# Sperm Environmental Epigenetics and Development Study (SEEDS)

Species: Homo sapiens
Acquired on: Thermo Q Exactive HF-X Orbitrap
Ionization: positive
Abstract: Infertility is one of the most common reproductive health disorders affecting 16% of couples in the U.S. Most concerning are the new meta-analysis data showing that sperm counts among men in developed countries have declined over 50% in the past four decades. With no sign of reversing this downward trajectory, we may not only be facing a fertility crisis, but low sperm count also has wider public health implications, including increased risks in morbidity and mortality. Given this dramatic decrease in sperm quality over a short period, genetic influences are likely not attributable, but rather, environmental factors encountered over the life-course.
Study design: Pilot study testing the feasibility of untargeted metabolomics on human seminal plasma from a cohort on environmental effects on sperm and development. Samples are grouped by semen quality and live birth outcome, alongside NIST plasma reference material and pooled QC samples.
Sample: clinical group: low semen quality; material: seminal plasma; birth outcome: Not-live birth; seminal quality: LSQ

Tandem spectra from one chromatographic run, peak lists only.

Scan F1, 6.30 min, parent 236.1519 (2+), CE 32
++++ (over 50%): 236.1524
+++ (20 to 50%): 158.1136,214.1578,180.1075
++ (5 to 20%): 187.1149,145.0863,70.0653,114.1029,227.1475,223.0646,112.0867,116.0844,214.6591,69.0703,175.1194,194.1239,158.6149
+ (up to 5%): 149.1078,123.0924,171.1006,165.1234,138.0784,157.1030,87.0789,179.1178,180.6097,215.1316,170.1119,145.5895,205.1524,132.0810,201.1153,81.0696,133.0861,72.0807,227.6492

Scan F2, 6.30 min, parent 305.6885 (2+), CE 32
++++ (over 50%): 130.0501
+++ (20 to 50%): 417.3120,84.0445,148.0604
++ (5 to 20%): 273.6812,102.0550,334.2379,296.1787,435.3203,84.0807,418.3132,427.2965,287.6788,255.6691,233.1597,86.0962,399.3051,287.1711,85.0283,218.8688,264.6742,462.3299,279.1675,352.2447,288.1824,296.6815
+ (up to 5%): 278.6714,274.1798,213.0983,110.0714,162.0918,131.0534,209.1586

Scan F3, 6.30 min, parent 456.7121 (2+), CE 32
++++ (over 50%): 70.0653
+++ (20 to 50%): 110.0713,229.1551
++ (5 to 20%): 120.0809,640.2814,227.1414,86.0967,129.1023,84.0808,536.2509,84.0446,88.0393,87.0552,426.2079,156.0770,113.0712,141.0662,623.2512,442.5432,614.3166,114.0551,526.2372,112.1121,417.6915,98.0240,580.2032
+ (up to 5%): 112.0872,421.7149,320.6448,209.1302,255.1087,140.0330,499.2928,527.7376,96.0442

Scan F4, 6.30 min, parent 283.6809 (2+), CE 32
++++ (over 50%): 274.6751
+++ (20 to 50%): 265.6701,283.6805,60.0447,275.1763,461.3018
++ (5 to 20%): 251.6722,479.3124,266.1721,218.6312,225.6386,70.0652,434.2875,252.1741,195.6275
+ (up to 5%): 462.3036

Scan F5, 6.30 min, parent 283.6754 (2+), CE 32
++++ (over 50%): 274.6753
+++ (20 to 50%): 265.6700,275.1768,60.0447
++ (5 to 20%): 461.2988,251.6733,479.3108,218.6308,266.1732,225.6386,70.0653,434.2851
+ (up to 5%): 252.1728

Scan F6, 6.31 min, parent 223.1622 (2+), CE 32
++++ (over 50%): 225.0431
++ (5 to 20%): 223.1625,227.0222,207.0327
+ (up to 5%): 214.1574

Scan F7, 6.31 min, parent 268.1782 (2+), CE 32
++++ (over 50%): 245.1754
+++ (20 to 50%): 268.1786,236.1702,245.6767
++ (5 to 20%): 110.0715,236.6718
+ (up to 5%): 227.1658,380.2778

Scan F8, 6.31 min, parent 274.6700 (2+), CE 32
++++ (over 50%): 242.1521,265.1548,256.1497,233.1468
+++ (20 to 50%): 242.6539,265.6567,256.6512,110.0715
++ (5 to 20%): 233.6482,184.1104,224.1413,186.1076,234.1496,247.1443,193.1157,207.1128,274.6739,219.1499,163.1054,156.0766,177.1032,209.1098,216.1164,198.1064,167.0931,243.1557,266.1574
+ (up to 5%): 170.1135,257.1534,200.1047,184.6118

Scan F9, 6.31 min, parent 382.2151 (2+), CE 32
++++ (over 50%): 382.2151
+++ (20 to 50%): 110.0716,102.0553
++ (5 to 20%): 84.0810,373.2090,84.0443,130.0503,129.1026,364.2029,148.0618,413.2137,315.1970,297.1822,373.7133,424.2599,442.2730,156.0765,276.1550,266.1577
+ (up to 5%): 355.1956,86.0965,248.1504,333.2046,460.2839,72.0811,414.2172,279.1737,256.9862,616.3618,59.3056,246.2197,100.0856

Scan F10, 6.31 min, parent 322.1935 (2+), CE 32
++++ (over 50%): 304.1808,313.1815,84.0807,110.0716,295.1771
+++ (20 to 50%): 275.1275,156.0779,313.6925,322.1918,286.1744,208.8805,277.1669,218.8665,304.6838,112.0878,238.1599
++ (5 to 20%): 66.5060,130.0868,302.8326,89.3523,93.1703,54.0297

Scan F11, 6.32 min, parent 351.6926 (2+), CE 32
++++ (over 50%): 86.0963,84.0445
+++ (20 to 50%): 306.2069,132.1018
++ (5 to 20%): 110.0716,197.1290,101.0710,222.1514,84.0810,243.1332,171.1109,129.0658,218.8657,144.2079,130.0860,154.8806,213.1153

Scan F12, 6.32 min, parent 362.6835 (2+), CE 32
++++ (over 50%): 86.0965
+++ (20 to 50%): 85.0283,611.2855,84.0807
++ (5 to 20%): 137.0956,110.0705,165.0920,119.0855,498.1883,554.2427,285.1319,612.2878,112.1120,144.1011,60.0805,84.0439,370.1353,171.1120,143.1186,335.0697,441.1651,145.0490,183.1020,268.2156,147.0799,680.4414,95.0856,156.0758,130.0858,112.6580,129.1385
+ (up to 5%): 56.2003

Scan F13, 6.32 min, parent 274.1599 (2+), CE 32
++++ (over 50%): 242.1522,265.1548,256.1496,233.1466
+++ (20 to 50%): 242.6537,256.6511,265.6560
++ (5 to 20%): 110.0713,233.6483,184.1109,193.1153,186.1077,247.1450,224.1425,177.1031,163.1050,219.1489,156.0776,207.1129
+ (up to 5%): 200.1050,209.1114,170.1132,198.1089,167.0946

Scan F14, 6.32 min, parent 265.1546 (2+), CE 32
++++ (over 50%): 242.1520,265.1523,233.1467,256.1495,116.0708
+++ (20 to 50%): 120.0810,117.0742,121.0843,118.0756,242.6524,122.0876,110.0714,233.6475
++ (5 to 20%): 256.6505,224.1421,184.1104,247.1447,186.1071,70.0654,177.1036,219.1494,193.1164,170.1136,156.0772,207.1142,198.1090
+ (up to 5%): 163.1058,209.1107,69.0699

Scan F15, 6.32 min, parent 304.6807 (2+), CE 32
++++ (over 50%): 295.6753
+++ (20 to 50%): 286.6702,296.1771,84.0445,263.6676
++ (5 to 20%): 130.0502,102.0552,287.1722,254.6614,240.6643,277.6659,84.0807,272.6740,425.2808,81.0699,264.1679,443.2901,199.1486,85.0285,304.6848,56.0497
+ (up to 5%): 241.1669,314.2121,397.2836,218.8680,415.2948

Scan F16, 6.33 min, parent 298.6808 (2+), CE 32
++++ (over 50%): 301.0596,289.6758,281.0520
+++ (20 to 50%): 248.6619,134.0449,280.6703,235.6714,290.1764,282.0514,88.0391,283.0409,284.0295,417.3076,257.6666,84.0806
++ (5 to 20%): 285.0261,236.1721,200.1534,239.6563,427.2991,399.3025,281.1721,213.6234,249.1636,81.0699,266.0217,271.6619,55.0543,165.1147,73.0464,200.6322,265.0209,116.0340,435.3199,418.3106,289.1754

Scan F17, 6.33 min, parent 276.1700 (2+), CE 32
++++ (over 50%): 84.0807,135.0805,353.2410,234.6522
+++ (20 to 50%): 266.6663,258.1643,335.2331,230.1388,243.6599,267.1644,235.1546,86.0965,257.6549,223.1565,433.3056,119.0854,125.0239,249.1552
++ (5 to 20%): 221.1577,117.0699,107.0854,214.1511,129.1013,90.0547,55.0542,147.1154,244.1627,215.6685,224.1661,258.6606,302.7957,93.0697,69.0705,226.1543,309.2562,354.2464

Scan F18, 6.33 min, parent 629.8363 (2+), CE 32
++++ (over 50%): 607.8422,129.1024,608.3403
+++ (20 to 50%): 110.0718,599.3273
++ (5 to 20%): 136.0759,147.0763,130.0501,234.1074,110.0968,186.1237,598.8425,101.0712,599.8199,235.1492,490.2641,102.0552,752.0651,496.2415,609.3215,201.1252,187.1450,728.8781,460.2792
+ (up to 5%): 419.2255,217.0840,256.1314,708.3782,129.0668,156.0774,751.7221,228.1343,126.0556,590.3235,625.0649,155.1183

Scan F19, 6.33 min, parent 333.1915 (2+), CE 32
++++ (over 50%): 137.0964,467.2859,84.0808,315.1921,323.6984
+++ (20 to 50%): 135.0805,262.6574,156.0768,87.0551,324.1885,110.0717,450.2604,81.0335,276.6580,468.2859,70.0289,119.0853
++ (5 to 20%): 314.6917,112.1126,305.6932,183.1124,297.1830,112.0870,201.1238,88.0399,99.0071,308.2252,319.1043,156.5921,107.0863,129.6506,93.0689,353.2497,76.0389,224.1654,516.9609

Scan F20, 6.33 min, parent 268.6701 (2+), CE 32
++++ (over 50%): 245.1758
+++ (20 to 50%): 236.1701,245.6766
++ (5 to 20%): 110.0716,461.3033,236.6696,415.2921,76.0392,259.6672,81.0698
+ (up to 5%): 479.3076,250.6565,227.1644,246.1781,84.0807,99.0801

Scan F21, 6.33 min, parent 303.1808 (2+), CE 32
++++ (over 50%): 271.1750,271.6809,280.1781
+++ (20 to 50%): 84.0811,248.6786,280.6829,262.6691,239.6719,262.1661,248.1753,230.6690
++ (5 to 20%): 99.0807,294.1924,294.6747,389.1700,112.1125,214.1189,249.1817,272.1852,257.1775,253.6537,279.6749,100.0839,76.0391,81.0701,226.1624,70.0649,84.0447,461.3147,419.8889,74.5412

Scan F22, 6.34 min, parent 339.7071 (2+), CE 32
++++ (over 50%): 339.7061,287.6877,110.0719,310.6929,311.2001,156.0778
+++ (20 to 50%): 84.0815,288.1926,112.1125,330.1946,84.0448,264.6846,265.1916,130.0509,281.1022,256.1877,192.1029,316.1888,288.6974,85.0288,279.1830,155.3898
++ (5 to 20%): 300.2122,222.1534,58.0661,213.7884,50.9698,81.0705

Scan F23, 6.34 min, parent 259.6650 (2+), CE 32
++++ (over 50%): 251.7039,76.0393,415.2956,461.2989
+++ (20 to 50%): 85.0285,84.0809,217.1224,112.1121,199.1110,416.2893,183.9115,241.1214,213.9601,227.9379
++ (5 to 20%): 391.2930,199.1476,58.0655,332.2256,203.9392,185.9278,425.2721,231.9715,201.1095,214.1700,397.2763,81.0696,462.3080,164.8969,250.6541,127.0505,168.9248,218.1235,223.1770,58.3354,333.2249,218.8692

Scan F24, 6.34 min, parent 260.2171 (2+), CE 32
++++ (over 50%): 251.7049,76.0394,415.2945,85.0285
+++ (20 to 50%): 84.0811,461.3045,112.1123,416.2893,252.2047,260.2188,391.2946,58.0655
++ (5 to 20%): 183.9122,199.1463,201.1128,425.2801,213.9603,332.2239,214.1690,203.9384,227.9398,250.6574,81.0697,237.6710,231.9712,185.9268,168.9250,397.2901,252.7101,71.0855,200.1175,86.0965,462.3339,213.9205,227.6489,223.1754

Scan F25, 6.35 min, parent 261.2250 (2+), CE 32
++++ (over 50%): 252.7119,261.2249
+++ (20 to 50%): 84.0809,253.2131,112.1121,393.3091,58.0655
++ (5 to 20%): 86.0966,252.2063,215.1780,464.3867,120.0807,224.1828,129.1017,376.2840,201.1795,237.6698,394.3116,219.6577
+ (up to 5%): 303.2317,233.1649,98.0963

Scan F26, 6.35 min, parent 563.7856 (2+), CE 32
++++ (over 50%): 563.7859,110.0715
+++ (20 to 50%): 213.0983
++ (5 to 20%): 914.4752,886.4824,526.2698,815.4055,159.0928,203.1026,516.2428,231.0977,915.4733,130.0658,448.7403,512.2725,526.7672
+ (up to 5%): 195.0876,787.4073,887.4803,251.1133

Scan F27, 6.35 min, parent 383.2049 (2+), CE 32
++++ (over 50%): 383.2054,374.2005
++ (5 to 20%): 374.7015,70.0653,112.0871,175.1193
+ (up to 5%): 318.1566,365.1952,262.1286,304.1605,609.3051,71.0493,591.2983,158.0932,116.0701

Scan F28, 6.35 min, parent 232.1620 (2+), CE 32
++++ (over 50%): 188.1174,214.1516,223.1567,84.0809,174.1204
+++ (20 to 50%): 192.1569,201.1621,166.1229,55.0546,167.1120,391.2598,202.1321,165.1147,232.1594,187.1644,188.6190,152.1258,214.6525
++ (5 to 20%): 193.1279,223.6585,93.0702,209.1596,86.0964,171.1335,131.1201,174.6213,335.2360,180.1401,200.1530,201.6644,85.0285,153.1142,192.6587,145.1187,69.0700,347.2678

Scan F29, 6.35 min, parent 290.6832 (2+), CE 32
++++ (over 50%): 74.0602,479.3120,461.3035
+++ (20 to 50%): 56.0498,84.0444,434.2939,272.6732,281.6772,480.3152
++ (5 to 20%): 218.8680,237.1585,290.6799,114.1025,281.1689,462.3052,416.2826,158.1175,244.1567,84.0807,273.1723,112.1122,258.1659,282.1772,258.6728,246.1664,137.0962,337.2617,249.1609,249.6693,487.2674,302.7810,332.2162
+ (up to 5%): 220.8845,135.0805,134.0458,435.3036

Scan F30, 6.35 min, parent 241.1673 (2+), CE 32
++++ (over 50%): 223.1567,188.1177
+++ (20 to 50%): 201.1622,232.1622,214.1513,84.0808,174.1204,223.6582,166.1228
++ (5 to 20%): 391.2597,55.0546,202.1322,167.1120,187.1646,188.6195,152.1261,227.0228,165.1137,229.0011,192.1564,183.9135,243.0197,209.1590,86.0961,210.1670,201.6632,93.0695,145.1173,113.0960,214.6519,347.2674,232.6622,131.1199,153.1143
+ (up to 5%): 193.1290,160.1232
